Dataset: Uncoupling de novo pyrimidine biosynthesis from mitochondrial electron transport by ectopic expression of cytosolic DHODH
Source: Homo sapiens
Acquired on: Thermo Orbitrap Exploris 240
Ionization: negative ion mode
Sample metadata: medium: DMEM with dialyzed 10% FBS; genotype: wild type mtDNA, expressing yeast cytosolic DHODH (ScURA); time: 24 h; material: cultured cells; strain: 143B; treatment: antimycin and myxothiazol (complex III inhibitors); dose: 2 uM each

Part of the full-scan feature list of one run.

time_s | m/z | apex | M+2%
64 | 281.161 | 2.2e5 | -
64 | 162.982 | 2.2e5 | -
64 | 549.416 | 1.5e5 | -
65 | 561.281 | 5.0e5 | -
65 | 60.808 | 2.9e5 | -
65 | 185.155 | 1.7e5 | -
66 | 505.219 | 1.1e6 | -
66 | 387.156 | 8.0e5 | -
66 | 441.203 | 5.0e5 | -
66 | 61.005 | 2.0e5 | -
67 | 655.422 | 1.1e6 | -
67 | 599.359 | 6.9e5 | -
67 | 485.068 | 3.6e5 | -
67 | 764.508 | 6.0e5 | -
67 | 454.162 | 5.4e5 | -
67 | 790.523 | 4.5e5 | -
67 | 842.554 | 3.2e5 | -
67 | 816.539 | 2.8e5 | -
67 | 866.555 | 2.5e5 | -
67 | 548.189 | 2.5e5 | -
67 | 485.282 | 2.4e5 | -
67 | 610.261 | 1.7e5 | -
67 | 299.026 | 1.7e5 | -
68 | 273.127 | 2.9e5 | -
68 | 844.570 | 2.6e5 | -
68 | 388.252 | 2.4e5 | -
68 | 313.078 | 2.3e5 | -
68 | 325.178 | 2.1e5 | -
69 | 818.555 | 7.5e5 | -
69 | 226.863 | 5.5e5 | -
69 | 341.195 | 3.2e5 | -
69 | 868.570 | 3.0e5 | -
69 | 821.574 | 3.0e5 | -
69 | 297.047 | 1.6e5 | -
70 | 792.540 | 1.0e6 | -
70 | 293.180 | 4.5e5 | -
70 | 353.200 | 3.4e5 | -
70 | 846.586 | 2.0e5 | -
71 | 565.276 | 4.7e5 | -
71 | 299.149 | 2.6e5 | -
71 | 341.206 | 1.8e5 | -
71 | 641.090 | 1.8e5 | -
72 | 327.180 | 5.8e5 | -
72 | 820.570 | 4.4e5 | -
72 | 303.233 | 3.1e5 | -
72 | 337.205 | 2.2e5 | -
72 | 74.025 | 1.2e5 | -
73 | 63.809 | 2.6e5 | -
74 | 340.203 | 1.5e6 | -
74 | 279.233 | 1.2e6 | -
74 | 269.249 | 9.0e5 | -
74 | 315.254 | 2.1e5 | -
74 | 218.986 | 1.7e5 | -
74 | 267.233 | 1.5e5 | -
74 | 183.013 | 1.5e5 | -
75 | 265.148 | 1.6e6 | -
75 | 241.217 | 1.0e6 | -
75 | 209.085 | 6.2e5 | -
75 | 195.139 | 3.4e5 | -
75 | 299.259 | 2.5e5 | -
75 | 597.304 | 2.5e5 | -
75 | 309.153 | 2.4e5 | -
76 | 253.217 | 7.8e5 | -
76 | 291.160 | 4.9e5 | -
76 | 249.078 | 3.8e5 | -
76 | 307.155 | 3.4e5 | -
76 | 247.170 | 3.2e5 | -
76 | 263.129 | 2.6e5 | -
76 | 506.288 | 2.2e5 | -
76 | 409.166 | 1.7e5 | -
76 | 295.228 | 1.7e5 | -
77 | 239.129 | 8.9e5 | -
77 | 279.160 | 8.3e5 | -
77 | 271.228 | 5.1e5 | -
77 | 241.072 | 5.0e5 | -
77 | 185.155 | 4.7e5 | -
77 | 255.224 | 4.6e5 | -
77 | 213.186 | 4.1e5 | -
77 | 269.139 | 4.0e5 | -
77 | 522.283 | 3.9e5 | -
77 | 251.096 | 3.7e5 | -
77 | 388.155 | 2.9e5 | -
77 | 497.167 | 2.7e5 | -
77 | 323.169 | 2.2e5 | -
77 | 480.309 | 1.9e5 | -
78 | 297.243 | 7.9e5 | -
78 | 61.000 | 5.9e5 | -
78 | 451.306 | 3.2e5 | -
78 | 236.105 | 2.7e5 | -
78 | 277.144 | 2.5e5 | -
78 | 213.150 | 2.5e5 | -
79 | 309.170 | 1.3e6 | -
79 | 205.160 | 1.3e6 | -
79 | 253.123 | 5.1e5 | -
79 | 311.186 | 4.4e5 | -
79 | 285.271 | 3.6e5 | -
79 | 221.155 | 3.1e5 | -
79 | 253.145 | 2.7e5 | -
79 | 168.989 | 2.3e5 | -
79 | 241.145 | 1.7e5 | -
80 | 265.108 | 9.3e5 | -
80 | 275.165 | 5.2e5 | -
80 | 458.239 | 3.2e5 | -
80 | 411.238 | 3.0e5 | -
80 | 234.158 | 3.0e5 | -
80 | 171.139 | 1.7e6 | -
80 | 393.227 | 8.8e5 | -
80 | 528.273 | 4.3e5 | -
80 | 223.134 | 4.3e5 | -
80 | 599.320 | 2.5e5 | -
80 | 329.155 | 2.4e5 | -
80 | 235.064 | 2.2e5 | -
80 | 436.283 | 2.1e5 | -
81 | 385.165 | 5.1e5 | -
81 | 294.244 | 2.3e5 | -
81 | 169.098 | 1.7e5 | -
81 | 89.043 | 1.6e5 | -
81 | 566.280 | 1.5e5 | -
82 | 239.060 | 5.6e5 | -
82 | 584.357 | 4.0e5 | -
82 | 409.222 | 2.1e5 | -
82 | 249.149 | 1.9e5 | -
83 | 163.062 | 8.8e5 | -
83 | 582.341 | 8.6e5 | -
83 | 667.190 | 6.4e5 | -
83 | 417.073 | 4.6e5 | -
83 | 60.986 | 4.5e5 | -
83 | 500.278 | 4.2e5 | -
83 | 396.086 | 4.0e5 | -
83 | 296.259 | 4.0e5 | -
83 | 145.051 | 2.3e5 | -
83 | 224.056 | 2.2e5 | -
83 | 162.982 | 2.1e5 | -
84 | 61.000 | 7.2e5 | -
84 | 282.098 | 6.5e5 | -
84 | 158.127 | 5.7e5 | -
84 | 478.293 | 5.0e5 | -
84 | 211.134 | 4.7e5 | -
84 | 265.181 | 3.2e5 | -
84 | 251.129 | 2.8e5 | -
84 | 355.073 | 2.1e5 | -
84 | 235.134 | 1.6e5 | -
85 | 339.181 | 1.6e6 | -
85 | 143.108 | 7.7e5 | -
85 | 237.113 | 3.7e5 | -
85 | 223.028 | 2.6e5 | -
85 | 435.251 | 1.9e5 | -
86 | 556.325 | 1.1e6 | -
86 | 194.082 | 4.3e5 | -
86 | 529.276 | 2.1e5 | -
86 | 227.129 | 1.7e5 | -
87 | 165.041 | 1.5e6 | -
87 | 221.118 | 5.1e5 | -
87 | 212.075 | 3.8e5 | -
87 | 402.176 | 2.9e5 | -
87 | 153.092 | 2.4e5 | -
87 | 74.007 | 2.0e5 | -
87 | 388.155 | 1.7e5 | -
87 | 197.118 | 1.4e5 | -
88 | 106.041 | 1.2e6 | -
88 | 166.040 | 2.4e5 | -
88 | 206.163 | 2.2e5 | -
89 | 171.103 | 1.6e6 | -
89 | 129.092 | 2.6e5 | -
89 | 199.134 | 2.3e5 | -
90 | 219.103 | 4.0e5 | -
90 | 229.156 | 2.9e5 | -
91 | 129.055 | 1.1e6 | -
91 | 557.328 | 4.2e5 | -
91 | 155.071 | 2.5e5 | -
92 | 211.097 | 2.4e5 | -
92 | 213.015 | 1.9e5 | -
92 | 154.087 | 1.6e5 | -
93 | 202.108 | 1.6e6 | -
93 | 309.171 | 1.0e6 | -
93 | 183.103 | 4.7e5 | -
93 | 143.071 | 4.2e5 | -
93 | 173.118 | 4.0e5 | -
93 | 115.076 | 3.3e5 | -
93 | 199.098 | 3.1e5 | -
93 | 169.087 | 2.9e5 | -
93 | 187.098 | 2.9e5 | -
93 | 238.128 | 2.6e5 | -
93 | 213.077 | 2.0e5 | -
93 | 215.092 | 1.9e5 | -
93 | 311.186 | 1.7e5 | -
93 | 283.119 | 9.1e5 | -
93 | 188.093 | 4.9e5 | -
93 | 185.082 | 3.4e5 | -
93 | 131.071 | 2.7e5 | -
93 | 213.150 | 1.6e5 | -
93 | 224.165 | 1.5e5 | -
94 | 307.112 | 7.4e5 | -
95 | 96.970 | 5.4e5 | -
95 | 174.957 | 5.2e5 | -
95 | 171.066 | 2.4e5 | -
96 | 101.061 | 1.7e6 | -
96 | 178.903 | 3.2e5 | -
97 | 121.029 | 3.8e5 | -
97 | 114.020 | 1.7e5 | -
